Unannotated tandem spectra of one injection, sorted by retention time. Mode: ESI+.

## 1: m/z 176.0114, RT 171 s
74.977 [4%] | 76.998 [3%] | 79.027 [4%] | 82.019 [5%] | 85.990 [4%] | 86.006 [8%] | 92.990 [4%] | 95.012 [100%] | 99.012 [5%] | 104.017 [42%] | 104.097 [1%] | 105.011 [4%] | 107.008 [6%] | 108.996 [3%] | 109.988 [7%] | 112.090 [4%] | 116.010 [10%] | 116.065 [4%] | 116.998 [3%] | 117.911 [2%] | 125.014 [37%] | 138.998 [4%] | 146.012 [10%] | 167.970 [3%]

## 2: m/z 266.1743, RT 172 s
79.025 [34%] | 79.057 [8%] | 81.017 [7%] | 81.071 [15%] | 98.100 [7%] | 100.079 [7%] | 109.069 [5%] | 111.048 [7%] | 123.116 [6%] | 127.929 [7%] | 132.090 [9%] | 134.954 [5%] | 138.998 [5%] | 141.068 [6%] | 142.955 [30%] | 144.947 [12%] | 145.930 [11%] | 151.079 [8%] | 160.952 [10%] | 162.962 [7%] | 186.020 [8%] | 186.941 [11%] | 189.155 [7%] | 204.950 [11%] | 215.081 [6%] | 249.160 [6%] | 259.082 [8%] | 266.175 [100%]

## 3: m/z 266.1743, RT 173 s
79.025 [29%] | 79.058 [7%] | 83.052 [5%] | 91.057 [7%] | 95.090 [8%] | 106.068 [5%] | 118.074 [8%] | 123.098 [8%] | 129.981 [6%] | 133.093 [8%] | 142.121 [6%] | 142.952 [36%] | 144.950 [14%] | 145.942 [5%] | 146.949 [5%] | 160.944 [4%] | 160.962 [5%] | 164.963 [6%] | 175.012 [8%] | 177.067 [5%] | 186.944 [6%] | 187.121 [5%] | 188.938 [5%] | 202.079 [6%] | 204.067 [5%] | 206.065 [5%] | 222.150 [5%] | 266.176 [100%]

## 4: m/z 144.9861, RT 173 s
79.023 [4%] | 79.055 [6%] | 80.945 [9%] | 83.091 [6%] | 84.044 [8%] | 86.008 [11%] | 88.077 [30%] | 90.951 [26%] | 95.011 [15%] | 96.008 [9%] | 102.093 [21%] | 104.020 [14%] | 106.981 [8%] | 108.961 [8%] | 112.026 [11%] | 116.905 [11%] | 117.946 [9%] | 121.967 [100%] | 122.976 [10%] | 123.966 [13%] | 123.996 [10%] | 126.983 [8%] | 131.965 [20%] | 134.922 [28%] | 136.928 [11%] | 138.957 [9%]

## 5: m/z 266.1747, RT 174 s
79.024 [100%] | 79.057 [15%] | 81.018 [12%] | 81.072 [8%] | 83.973 [8%] | 95.048 [9%] | 123.082 [7%] | 125.100 [8%] | 127.927 [7%] | 138.044 [12%] | 141.111 [15%] | 142.952 [70%] | 144.949 [27%] | 145.978 [9%] | 146.967 [7%] | 152.022 [7%] | 155.939 [10%] | 156.999 [8%] | 160.960 [8%] | 165.019 [7%] | 186.948 [9%] | 204.947 [9%] | 235.109 [8%] | 242.112 [7%] | 245.173 [8%] | 249.183 [7%] | 250.190 [6%] | 266.174 [59%]

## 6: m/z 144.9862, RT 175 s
79.023 [2%] | 80.943 [6%] | 84.084 [4%] | 88.973 [4%] | 95.002 [6%] | 96.008 [6%] | 98.951 [5%] | 100.973 [5%] | 106.981 [4%] | 108.947 [4%] | 108.961 [3%] | 109.103 [5%] | 116.066 [5%] | 116.910 [4%] | 117.933 [4%] | 117.983 [4%] | 121.968 [100%] | 123.966 [4%] | 123.993 [10%] | 124.154 [2%] | 126.983 [5%] | 131.961 [8%] | 134.922 [29%] | 136.940 [6%] | 137.925 [3%] | 141.942 [3%]

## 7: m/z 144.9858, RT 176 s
74.947 [3%] | 79.057 [4%] | 80.941 [2%] | 81.072 [4%] | 84.086 [3%] | 84.963 [3%] | 88.080 [10%] | 90.952 [10%] | 95.013 [17%] | 96.006 [3%] | 100.115 [3%] | 102.094 [3%] | 104.018 [3%] | 106.979 [2%] | 108.956 [3%] | 115.143 [5%] | 116.908 [3%] | 119.941 [4%] | 120.937 [2%] | 120.961 [4%] | 121.969 [100%] | 123.965 [2%] | 125.959 [3%] | 131.964 [8%] | 132.930 [5%] | 134.902 [3%] | 134.924 [12%] | 136.922 [3%]

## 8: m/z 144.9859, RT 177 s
78.020 [5%] | 79.024 [8%] | 80.943 [3%] | 86.006 [7%] | 88.078 [4%] | 91.061 [4%] | 95.012 [19%] | 102.950 [5%] | 104.017 [5%] | 105.918 [4%] | 106.928 [4%] | 106.981 [5%] | 107.019 [4%] | 108.963 [6%] | 116.007 [3%] | 116.912 [8%] | 117.060 [4%] | 118.000 [3%] | 121.969 [100%] | 122.995 [4%] | 123.992 [12%] | 125.016 [8%] | 126.983 [4%] | 131.965 [5%] | 132.958 [3%] | 134.922 [25%] | 138.961 [3%] | 144.983 [5%]

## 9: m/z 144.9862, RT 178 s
88.075 [4%] | 88.974 [5%] | 89.081 [4%] | 90.951 [10%] | 98.953 [3%] | 102.954 [3%] | 102.999 [5%] | 108.962 [3%] | 115.981 [5%] | 116.912 [14%] | 117.071 [9%] | 117.933 [4%] | 117.979 [7%] | 118.001 [3%] | 118.931 [5%] | 120.965 [3%] | 121.968 [100%] | 122.023 [3%] | 123.928 [3%] | 123.968 [3%] | 123.998 [5%] | 124.933 [3%] | 125.014 [11%] | 127.992 [7%] | 128.064 [3%] | 133.912 [4%] | 134.923 [18%] | 135.928 [5%]

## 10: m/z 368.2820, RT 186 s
79.057 [6%] | 81.072 [33%] | 82.077 [7%] | 83.089 [9%] | 85.031 [100%] | 86.035 [10%] | 91.058 [9%] | 93.072 [13%] | 95.090 [37%] | 105.068 [8%] | 109.104 [12%] | 110.069 [7%] | 119.063 [7%] | 119.088 [8%] | 121.101 [13%] | 129.075 [8%] | 137.100 [6%] | 141.156 [6%] | 154.126 [21%] | 159.121 [9%] | 163.083 [6%] | 182.155 [11%] | 196.170 [14%] | 199.182 [6%] | 201.126 [6%] | 333.252 [8%] | 366.323 [9%] | 368.286 [30%]

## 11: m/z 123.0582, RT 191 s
79.057 [7%] | 80.054 [62%] | 80.933 [8%] | 83.064 [8%] | 94.068 [9%] | 96.020 [11%] | 117.963 [8%] | 123.058 [100%]

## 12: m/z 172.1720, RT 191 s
79.024 [5%] | 83.087 [8%] | 88.015 [4%] | 88.080 [50%] | 90.903 [5%] | 90.953 [4%] | 93.042 [5%] | 95.090 [14%] | 97.071 [4%] | 99.003 [5%] | 102.094 [21%] | 105.045 [5%] | 108.963 [6%] | 109.108 [7%] | 111.107 [7%] | 111.967 [4%] | 116.112 [5%] | 136.121 [5%] | 169.965 [8%] | 172.172 [100%]

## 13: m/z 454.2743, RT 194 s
79.056 [2%] | 81.072 [5%] | 83.088 [2%] | 95.088 [6%] | 97.104 [2%] | 124.089 [6%] | 125.073 [16%] | 126.057 [6%] | 191.122 [2%] | 208.145 [11%] | 209.130 [18%] | 210.136 [4%] | 210.188 [28%] | 211.192 [4%] | 218.131 [11%] | 219.112 [3%] | 227.215 [3%] | 260.155 [3%] | 275.177 [13%] | 276.182 [3%] | 292.204 [23%] | 293.189 [10%] | 302.189 [18%] | 303.192 [4%] | 358.253 [3%] | 376.261 [100%] | 377.265 [22%] | 394.272 [14%]

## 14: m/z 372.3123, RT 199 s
81.075 [4%] | 84.083 [3%] | 85.031 [100%] | 86.033 [3%] | 108.048 [1%] | 124.089 [2%] | 125.074 [5%] | 126.057 [2%] | 129.080 [1%] | 144.103 [6%] | 208.147 [4%] | 209.127 [4%] | 211.209 [2%] | 218.129 [2%] | 219.112 [1%] | 260.149 [1%] | 275.174 [3%] | 292.206 [5%] | 293.189 [3%] | 302.188 [3%] | 313.243 [2%] | 372.312 [22%]

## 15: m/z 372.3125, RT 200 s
81.072 [3%] | 84.085 [2%] | 85.011 [2%] | 85.031 [100%] | 86.035 [8%] | 124.090 [4%] | 125.073 [10%] | 126.056 [4%] | 129.081 [1%] | 134.066 [1%] | 144.105 [5%] | 145.110 [1%] | 164.111 [1%] | 184.076 [1%] | 193.203 [1%] | 208.146 [8%] | 209.131 [8%] | 218.131 [5%] | 219.117 [3%] | 260.160 [2%] | 275.175 [5%] | 292.203 [5%] | 293.190 [3%] | 302.188 [5%] | 313.239 [5%] | 314.242 [1%] | 370.366 [1%] | 372.313 [23%]

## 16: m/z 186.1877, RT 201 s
79.027 [5%] | 88.080 [9%] | 93.074 [7%] | 97.070 [7%] | 102.095 [14%] | 116.110 [9%] | 116.978 [17%] | 117.057 [7%] | 117.981 [8%] | 118.966 [8%] | 119.974 [7%] | 123.010 [8%] | 141.073 [8%] | 148.090 [8%] | 152.957 [7%] | 153.898 [6%] | 186.188 [100%]

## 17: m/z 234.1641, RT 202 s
79.028 [13%] | 81.075 [9%] | 83.090 [10%] | 93.074 [14%] | 97.105 [20%] | 100.077 [7%] | 105.073 [12%] | 115.053 [13%] | 116.109 [16%] | 121.106 [5%] | 122.102 [16%] | 133.012 [13%] | 147.120 [12%] | 149.095 [15%] | 163.151 [24%] | 181.163 [9%] | 198.179 [13%] | 203.145 [15%] | 234.167 [100%]

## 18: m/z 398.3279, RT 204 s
79.056 [1%] | 83.089 [3%] | 84.083 [4%] | 85.031 [100%] | 86.035 [4%] | 87.036 [1%] | 91.058 [1%] | 93.074 [1%] | 103.045 [1%] | 121.102 [2%] | 129.080 [2%] | 144.104 [5%] | 237.225 [1%] | 339.254 [3%] | 398.329 [16%]

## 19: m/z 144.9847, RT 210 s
86.009 [5%] | 98.952 [6%] | 108.945 [3%] | 114.987 [6%] | 121.969 [100%] | 123.970 [11%] | 130.053 [2%] | 131.967 [10%]

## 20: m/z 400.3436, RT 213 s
81.072 [2%] | 84.084 [4%] | 85.031 [100%] | 86.037 [4%] | 95.089 [1%] | 144.105 [6%] | 341.269 [5%] | 342.269 [1%] | 398.241 [15%] | 398.331 [2%] | 400.345 [22%]

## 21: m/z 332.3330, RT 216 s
91.057 [100%] | 92.060 [4%] | 119.087 [2%] | 240.271 [19%] | 241.272 [2%] | 332.333 [14%]

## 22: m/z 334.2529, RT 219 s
79.057 [4%] | 81.072 [19%] | 83.052 [3%] | 83.090 [7%] | 84.087 [2%] | 86.062 [2%] | 86.099 [3%] | 91.057 [100%] | 92.059 [9%] | 93.072 [5%] | 95.089 [16%] | 97.064 [3%] | 97.103 [4%] | 100.077 [2%] | 109.104 [7%] | 119.086 [4%] | 133.103 [3%] | 135.120 [2%] | 137.099 [2%] | 147.118 [3%] | 149.135 [2%] | 175.152 [2%] | 240.271 [16%] | 245.227 [3%] | 263.239 [5%] | 280.266 [5%] | 281.273 [2%] | 332.333 [20%]

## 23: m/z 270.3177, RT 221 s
79.058 [4%] | 82.886 [7%] | 98.096 [8%] | 100.077 [6%] | 105.071 [6%] | 107.088 [9%] | 134.989 [6%] | 137.050 [19%] | 138.043 [7%] | 147.083 [5%] | 149.133 [8%] | 157.054 [11%] | 169.091 [8%] | 197.138 [5%] | 210.187 [6%] | 211.129 [7%] | 251.211 [5%] | 270.317 [100%]

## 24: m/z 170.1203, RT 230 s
79.043 [11%] | 79.057 [83%] | 80.066 [11%] | 81.073 [18%] | 84.083 [12%] | 86.057 [11%] | 91.058 [100%] | 93.073 [63%] | 95.053 [12%] | 98.077 [13%] | 105.049 [10%] | 123.083 [14%] | 125.101 [10%] | 135.080 [8%] | 135.125 [11%] | 155.110 [11%]

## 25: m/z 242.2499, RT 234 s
79.058 [4%] | 83.057 [4%] | 86.052 [1%] | 88.079 [6%] | 90.949 [2%] | 95.088 [2%] | 102.093 [12%] | 124.080 [2%] | 129.049 [3%] | 144.140 [2%] | 172.170 [2%] | 194.194 [3%] | 200.204 [3%] | 212.117 [4%] | 224.236 [2%] | 242.250 [100%]

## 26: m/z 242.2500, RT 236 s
83.053 [2%] | 83.090 [2%] | 86.065 [2%] | 88.079 [17%] | 89.082 [1%] | 90.951 [2%] | 91.059 [3%] | 95.085 [2%] | 97.067 [2%] | 102.089 [5%] | 111.086 [3%] | 115.096 [3%] | 116.114 [2%] | 126.102 [2%] | 130.128 [3%] | 131.087 [4%] | 135.119 [2%] | 139.116 [2%] | 166.993 [2%] | 172.170 [2%] | 198.109 [2%] | 198.149 [2%] | 223.151 [1%] | 242.251 [100%]

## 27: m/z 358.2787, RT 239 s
77.006 [1%] | 79.023 [100%] | 79.055 [5%] | 80.027 [4%] | 81.020 [3%] | 81.073 [11%] | 83.089 [2%] | 86.062 [3%] | 88.077 [2%] | 91.058 [4%] | 93.072 [4%] | 94.894 [2%] | 95.054 [3%] | 95.087 [10%] | 99.066 [2%] | 105.070 [2%] | 111.083 [2%] | 118.089 [2%] | 122.105 [2%] | 147.119 [4%] | 149.014 [1%] | 150.138 [1%] | 153.070 [2%] | 175.152 [5%] | 201.175 [2%] | 245.223 [2%] | 263.236 [5%] | 280.263 [3%]

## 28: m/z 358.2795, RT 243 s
79.024 [100%] | 79.057 [10%] | 80.023 [5%] | 81.072 [15%] | 83.087 [6%] | 86.064 [4%] | 91.057 [14%] | 93.068 [5%] | 95.015 [4%] | 95.089 [14%] | 98.100 [5%] | 105.074 [8%] | 123.120 [5%] | 131.967 [5%] | 133.103 [4%] | 135.113 [6%] | 147.118 [4%] | 152.145 [4%] | 155.001 [4%] | 168.083 [6%] | 179.185 [7%] | 200.071 [5%] | 264.246 [10%] | 267.000 [4%] | 282.275 [5%] | 297.078 [4%] | 317.182 [4%] | 341.090 [4%]

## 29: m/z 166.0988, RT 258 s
83.056 [15%] | 103.052 [14%] | 107.060 [16%] | 120.082 [23%] | 122.964 [8%] | 124.065 [5%] | 124.088 [100%] | 125.100 [28%]

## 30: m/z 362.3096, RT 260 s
79.024 [100%] | 81.019 [3%] | 81.074 [13%] | 83.090 [6%] | 88.080 [7%] | 93.073 [7%] | 95.088 [4%] | 97.104 [4%] | 122.120 [1%] | 144.145 [5%] | 153.007 [4%] | 163.016 [3%] | 171.018 [8%] | 172.018 [4%] | 179.073 [3%] | 184.075 [3%] | 184.177 [4%] | 201.207 [5%] | 282.244 [5%] | 282.269 [5%] | 283.264 [2%] | 283.863 [1%] | 284.297 [47%] | 285.224 [4%] | 285.298 [4%] | 295.127 [3%] | 314.228 [3%] | 360.355 [2%]

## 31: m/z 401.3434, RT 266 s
79.059 [37%] | 81.072 [52%] | 86.033 [14%] | 91.056 [16%] | 95.088 [27%] | 105.047 [32%] | 105.073 [26%] | 107.092 [25%] | 109.103 [28%] | 111.081 [13%] | 119.091 [14%] | 135.120 [29%] | 159.122 [20%] | 162.108 [16%] | 171.109 [13%] | 171.128 [18%] | 175.115 [21%] | 175.145 [19%] | 183.118 [15%] | 184.075 [31%] | 187.158 [18%] | 203.037 [13%] | 211.146 [15%] | 227.182 [15%] | 260.042 [19%] | 383.326 [18%] | 399.249 [33%] | 401.341 [100%]

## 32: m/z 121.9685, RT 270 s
80.052 [11%] | 80.942 [23%] | 98.952 [14%] | 100.951 [9%] | 121.968 [100%]

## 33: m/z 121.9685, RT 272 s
78.040 [10%] | 80.051 [12%] | 98.953 [14%] | 108.948 [6%] | 121.969 [100%]

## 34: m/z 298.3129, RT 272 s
85.104 [30%] | 99.936 [16%] | 137.074 [11%] | 145.108 [13%] | 256.274 [7%] | 257.270 [13%] | 298.312 [100%]

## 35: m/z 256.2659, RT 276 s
88.080 [11%] | 89.080 [9%] | 98.989 [12%] | 130.127 [19%] | 241.275 [10%] | 256.265 [100%]

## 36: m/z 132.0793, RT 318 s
86.099 [26%] | 90.060 [24%] | 98.954 [23%] | 107.954 [11%] | 115.051 [9%] | 121.969 [100%] | 132.083 [9%]

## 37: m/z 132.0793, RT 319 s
79.053 [4%] | 85.049 [3%] | 86.099 [32%] | 87.085 [8%] | 90.056 [15%] | 98.952 [11%] | 117.060 [3%] | 121.969 [100%] | 124.969 [5%] | 132.080 [20%]

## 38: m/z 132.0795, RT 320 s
78.023 [7%] | 80.942 [11%] | 86.099 [12%] | 87.060 [5%] | 90.057 [24%] | 98.950 [7%] | 121.967 [100%] | 122.965 [4%] | 123.966 [16%] | 132.079 [13%]

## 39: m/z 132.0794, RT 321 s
86.062 [5%] | 86.077 [10%] | 86.099 [24%] | 90.058 [21%] | 97.015 [9%] | 100.076 [5%] | 115.028 [7%] | 121.970 [100%] | 123.957 [8%] | 132.079 [22%]

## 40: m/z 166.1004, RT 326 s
83.065 [30%] | 95.051 [6%] | 103.059 [5%] | 106.049 [4%] | 120.085 [8%] | 124.090 [100%] | 125.071 [10%] | 139.123 [4%] | 147.089 [3%] | 166.100 [16%]

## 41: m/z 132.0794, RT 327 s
85.047 [6%] | 86.101 [33%] | 87.058 [17%] | 87.084 [6%] | 88.043 [6%] | 90.059 [100%] | 98.957 [11%] | 103.961 [5%] | 114.072 [9%] | 116.075 [5%] | 120.910 [4%] | 121.968 [54%] | 132.079 [42%]

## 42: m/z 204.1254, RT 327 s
77.011 [12%] | 85.031 [100%] | 116.963 [5%] | 129.048 [10%] | 129.102 [10%] | 144.107 [16%] | 145.049 [12%] | 164.935 [14%]

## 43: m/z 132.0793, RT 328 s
86.100 [30%] | 87.058 [6%] | 88.008 [7%] | 90.057 [100%] | 91.062 [7%] | 98.952 [9%] | 106.065 [3%] | 107.011 [5%] | 120.967 [4%] | 121.969 [33%] | 132.080 [26%]

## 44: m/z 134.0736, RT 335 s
74.936 [13%] | 79.059 [24%] | 83.063 [14%] | 87.102 [13%] | 100.950 [8%] | 106.067 [15%] | 123.967 [100%] | 126.026 [5%] | 134.073 [84%]

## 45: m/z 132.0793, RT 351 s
79.057 [6%] | 80.942 [9%] | 82.939 [6%] | 85.054 [6%] | 86.099 [39%] | 90.056 [22%] | 97.952 [5%] | 98.952 [7%] | 102.957 [5%] | 114.069 [8%] | 117.961 [4%] | 118.973 [6%] | 121.969 [100%]

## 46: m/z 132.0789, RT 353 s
80.942 [2%] | 86.099 [13%] | 87.083 [8%] | 90.037 [6%] | 90.058 [14%] | 98.014 [6%] | 98.953 [9%] | 103.957 [4%] | 115.049 [4%] | 121.968 [100%] | 122.967 [6%] | 132.081 [16%]

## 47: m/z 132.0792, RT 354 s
78.049 [10%] | 80.941 [11%] | 86.098 [43%] | 87.032 [3%] | 95.050 [5%] | 98.950 [8%] | 104.098 [9%] | 121.968 [100%] | 122.973 [9%] | 123.966 [14%] | 132.083 [10%]

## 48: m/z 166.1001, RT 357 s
82.075 [4%] | 83.064 [22%] | 84.042 [5%] | 107.061 [3%] | 109.077 [3%] | 120.084 [2%] | 122.076 [5%] | 123.968 [2%] | 124.090 [100%] | 125.075 [5%] | 125.112 [4%] | 131.051 [4%] | 148.093 [6%] | 149.073 [3%] | 150.117 [3%] | 166.100 [12%]

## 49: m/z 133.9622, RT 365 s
79.057 [24%] | 100.934 [9%] | 100.952 [11%] | 105.048 [40%] | 106.064 [11%] | 109.949 [9%] | 123.967 [100%] | 132.012 [5%] | 133.963 [10%]

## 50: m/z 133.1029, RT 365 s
74.941 [7%] | 86.097 [30%] | 88.084 [9%] | 98.953 [13%] | 100.949 [18%] | 105.043 [10%] | 114.066 [8%] | 121.969 [100%] | 122.973 [6%] | 123.849 [8%] | 123.965 [50%]

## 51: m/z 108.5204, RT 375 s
74.940 [9%] | 86.010 [19%] | 87.004 [12%] | 88.001 [26%] | 92.953 [13%] | 93.013 [13%] | 94.946 [17%] | 96.015 [16%] | 97.013 [62%] | 104.019 [12%] | 105.853 [6%] | 106.017 [100%]

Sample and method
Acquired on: maXis
Study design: Mice were infected with Leishmania major in the footpad, and infected and uninfected footpad tissue was collected to profile host metabolite changes in cutaneous leishmaniasis. Tissue was extracted with aqueous and organic solvents and analysed by untargeted LC-MS/MS.
Run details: method: aqueous extract; run type: pooled QC
Data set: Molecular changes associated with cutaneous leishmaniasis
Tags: Leishmania major, cutaneous leishmaniasis, footpads, cell culture, parasite
